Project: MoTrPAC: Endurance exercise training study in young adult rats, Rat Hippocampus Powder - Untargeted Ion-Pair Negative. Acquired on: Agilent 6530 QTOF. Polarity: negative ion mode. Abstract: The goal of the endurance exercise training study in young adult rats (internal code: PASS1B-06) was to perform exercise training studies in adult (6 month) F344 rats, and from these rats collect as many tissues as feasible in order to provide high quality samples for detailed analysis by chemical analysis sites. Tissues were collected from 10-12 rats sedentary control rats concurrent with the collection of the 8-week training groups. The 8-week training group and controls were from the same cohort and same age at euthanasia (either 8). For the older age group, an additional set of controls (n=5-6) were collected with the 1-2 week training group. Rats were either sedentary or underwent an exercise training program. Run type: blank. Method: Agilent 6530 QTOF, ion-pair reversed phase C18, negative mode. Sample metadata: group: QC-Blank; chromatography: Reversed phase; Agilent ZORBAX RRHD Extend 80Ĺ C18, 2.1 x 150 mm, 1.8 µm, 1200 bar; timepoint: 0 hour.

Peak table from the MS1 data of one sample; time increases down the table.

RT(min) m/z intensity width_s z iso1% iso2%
12.76 855.046 6.7e2 8 - - -
12.76 592.953 6.2e2 6 - - -
12.78 729.046 1.4e3 6 - - -
12.78 569.040 1.0e3 10 - - -
12.78 585.033 8.4e2 22 - - -
12.78 529.023 7.4e2 4 - - -
12.78 571.047 7.4e2 7 - - -
12.78 510.953 7.0e2 9 - - -
12.80 687.031 9.6e2 9 - - -
12.80 243.899 7.3e2 18 - - -
12.80 839.032 6.5e2 8 - - -
12.81 511.017 1.7e3 13 - - -
12.81 633.042 1.4e3 8 - - -
12.81 982.020 1.1e3 45 - - -
12.81 474.235 1.1e3 4 - - -
12.81 721.023 1.0e3 21 - - -
12.81 809.039 9.7e2 12 - - -
12.81 759.036 9.1e2 9 - - -
12.81 326.989 8.4e2 15 - - -
12.81 783.063 8.3e2 8 - - -
12.81 849.044 7.5e2 10 - - -
12.81 381.010 7.3e2 13 - - -
12.81 513.030 7.3e2 6 - - -
12.81 781.037 6.5e2 13 - - -
12.83 651.033 1.3e3 16 - - -
12.83 653.030 1.1e3 12 - - -
12.83 390.000 1.0e3 22 - - -
12.83 611.036 9.3e2 14 - - -
12.83 707.027 9.1e2 10 - - -
12.83 339.301 9.0e2 22 - - -
12.83 582.023 8.0e2 6 - - -
12.83 497.047 8.0e2 10 - - -
12.83 642.048 7.1e2 18 - - -
12.83 161.914 6.8e2 17 - - -
12.85 663.023 1.6e3 12 - - -
12.85 507.376 1.1e3 8 - - -
12.85 745.030 1.0e3 14 - - -
12.85 717.042 1.0e3 7 - - -
12.85 431.288 1.0e3 12 - - -
12.86 425.338 1.3e3 8 - - -
12.86 505.008 1.2e3 12 - - -
12.86 561.041 1.0e3 13 - - -
12.86 601.025 1.0e3 15 - - -
12.86 667.035 1.0e3 5 - - -
12.86 141.017 8.1e2 10 - - -
12.86 612.023 8.0e2 12 - - -
12.86 881.043 8.0e2 4 - - -
12.86 835.037 6.8e2 7 - - -
12.86 710.030 6.5e2 9 - - -
12.88 595.026 1.4e3 12 - - -
12.88 645.016 1.3e3 6 - - -
12.88 849.031 8.6e2 8 - - -
12.88 585.018 8.4e2 13 - - -
12.88 656.050 8.0e2 10 - - -
12.90 755.038 1.1e3 15 - - -
12.90 737.030 1.1e3 17 - - -
12.90 629.038 1.0e3 21 - - -
12.90 785.040 9.7e2 9 - - -
12.90 751.030 9.6e2 7 - - -
12.90 567.025 9.3e2 11 - - -
12.90 720.035 7.7e2 15 - - -
12.90 400.246 6.9e2 7 - - -
12.90 519.034 6.2e2 5 - - -
12.91 761.046 1.3e3 12 - - -
12.91 661.032 1.2e3 14 - - -
12.91 537.021 1.2e3 8 - - -
12.91 747.043 1.0e3 11 - - -
12.91 739.042 1.0e3 6 - - -
12.91 599.016 9.6e2 9 - - -
12.91 733.033 9.4e2 8 - - -
12.91 763.032 9.3e2 9 - - -
12.93 401.338 1.9e3 20 - - -
12.93 529.030 1.1e3 8 - - -
12.93 603.034 9.0e2 12 - - -
12.93 648.029 7.0e2 10 - - -
12.93 1080.945 6.9e2 11 - - -
12.93 658.025 6.7e2 11 - - -
12.95 641.040 1.3e3 20 - - -
12.95 691.044 1.3e3 9 - - -
12.95 605.027 1.2e3 18 - - -
12.95 571.035 1.1e3 9 - - -
12.95 693.037 1.1e3 24 - - -
12.95 667.039 1.1e3 10 - - -
12.95 805.040 1.0e3 15 - - -
12.95 847.029 8.6e2 9 - - -
12.95 919.035 8.6e2 15 - - -
12.95 541.039 8.2e2 14 - - -
12.95 649.042 8.1e2 9 - - -
12.95 734.050 6.5e2 8 - - -
12.96 596.002 1.6e3 27 - - -
12.96 545.031 1.3e3 13 - - -
12.96 649.032 1.2e3 8 - - -
12.96 903.025 8.9e2 8 - - -
12.96 423.001 8.5e2 24 - - -
12.96 965.060 6.9e2 13 - - -
12.96 911.000 6.7e2 21 - - -
12.96 831.035 6.6e2 7 - - -
12.98 673.042 1.6e3 9 - - -
12.98 687.036 1.5e3 8 - - -
12.98 633.039 1.3e3 5 - - -
12.98 727.040 1.3e3 14 - - -
12.98 587.019 1.2e3 10 - - -
12.98 797.033 1.2e3 11 - - -
12.98 787.043 1.0e3 15 - - -
12.98 559.038 8.4e2 9 - - -
12.98 523.035 7.5e2 12 - - -
12.98 889.056 7.1e2 7 - - -
13.00 555.354 1.6e3 6 - - -
13.00 745.046 1.3e3 17 - - -
13.00 795.053 1.3e3 4 - - -
13.00 474.979 1.2e3 24 - - -
13.00 428.276 1.1e3 9 - - -
13.00 507.025 8.1e2 13 - - -
13.00 513.018 8.0e2 11 - - -
13.01 727.027 1.6e3 5 - - -
13.01 938.139 1.1e3 7 - - -
13.01 807.045 1.0e3 19 - - -
13.01 539.037 8.3e2 13 - - -
13.01 893.026 7.5e2 8 - - -
13.01 772.050 7.5e2 4 - - -
13.01 553.041 7.0e2 9 - - -
13.01 1023.112 7.0e2 8 - - -
13.01 690.038 6.3e2 9 - - -
13.03 621.039 1.6e3 26 1 46 -
13.03 635.035 1.4e3 12 - - -
13.03 803.039 1.3e3 15 - - -
13.03 143.991 1.2e3 19 - - -
13.03 513.994 1.0e3 9 - - -
13.03 676.043 8.8e2 10 - - -
13.03 841.053 8.6e2 7 - - -
13.03 630.023 8.5e2 9 - - -
13.03 543.029 8.5e2 6 - - -
13.03 881.057 8.3e2 8 - - -
13.03 857.069 6.3e2 9 - - -
13.05 579.034 1.4e3 14 - - -
13.05 689.046 1.4e3 7 - - -
13.05 581.020 1.4e3 14 - - -
13.05 985.001 1.3e3 17 - - -
13.05 815.036 1.1e3 18 - - -
13.05 664.074 1.1e3 5 - - -
13.05 672.042 9.1e2 11 - - -
13.05 640.027 8.8e2 8 - - -
13.05 618.012 8.1e2 14 - - -
13.05 742.034 7.2e2 7 - - -
13.05 949.058 7.1e2 12 - - -
13.05 582.042 6.2e2 8 - - -
13.06 697.038 1.7e3 13 - - -
13.06 511.021 1.5e3 37 - - -
13.06 757.030 1.4e3 17 - - -
13.06 599.023 1.4e3 11 - - -
13.06 837.033 1.3e3 11 - - -
13.06 765.049 1.2e3 14 - - -
13.06 829.057 1.1e3 14 - - -
13.06 865.047 9.4e2 19 - - -
13.06 796.043 7.7e2 12 - - -
13.06 786.033 6.9e2 15 - - -
13.08 737.049 1.8e3 15 - - -
13.08 657.033 1.7e3 27 - - -
13.08 573.026 1.3e3 9 - - -
13.08 575.038 1.3e3 9 - - -
13.08 143.107 1.3e3 7 - - -
13.08 542.330 1.1e3 6 - - -
13.08 529.027 1.0e3 10 - - -
13.08 740.054 1.0e3 4 - - -
13.08 811.037 1.0e3 10 - - -
13.08 760.043 9.7e2 8 - - -
13.08 377.191 9.4e2 30 - - -
13.08 871.029 8.8e2 8 - - -
13.08 867.046 8.6e2 8 - - -
13.08 917.041 7.7e2 11 - - -
13.08 646.021 7.3e2 8 - - -
13.08 756.070 6.4e2 8 - - -
13.09 387.026 1.8e3 26 - - -
13.09 601.040 1.7e3 7 - - -
13.09 655.043 1.5e3 15 - - -
13.09 775.049 1.3e3 9 - - -
13.09 649.048 1.2e3 5 - - -
13.09 676.029 1.2e3 12 - - -
13.09 859.034 1.1e3 9 - - -
13.09 750.051 8.4e2 8 - - -
13.09 339.301 8.3e2 6 - - -
13.11 695.028 1.8e3 10 - - -
13.11 595.036 1.6e3 11 - - -
13.11 605.039 1.5e3 6 - - -
13.11 863.051 1.3e3 14 - - -
13.11 843.052 1.2e3 10 - - -
13.11 385.270 1.1e3 7 - - -
13.11 603.034 1.1e3 9 - - -
13.11 830.056 9.0e2 7 - - -
13.13 709.036 2.0e3 17 - - -
13.13 681.036 1.6e3 8 - - -
13.13 549.024 1.4e3 8 - - -
13.13 817.053 1.4e3 11 - - -
13.13 251.097 1.1e3 6 - - -
13.13 857.033 1.0e3 18 - - -
13.13 612.045 9.7e2 10 - - -
13.13 820.770 8.5e2 10 - - -
13.13 901.053 8.1e2 14 - - -
13.13 933.044 7.0e2 5 - - -
13.14 707.045 1.6e3 11 - - -
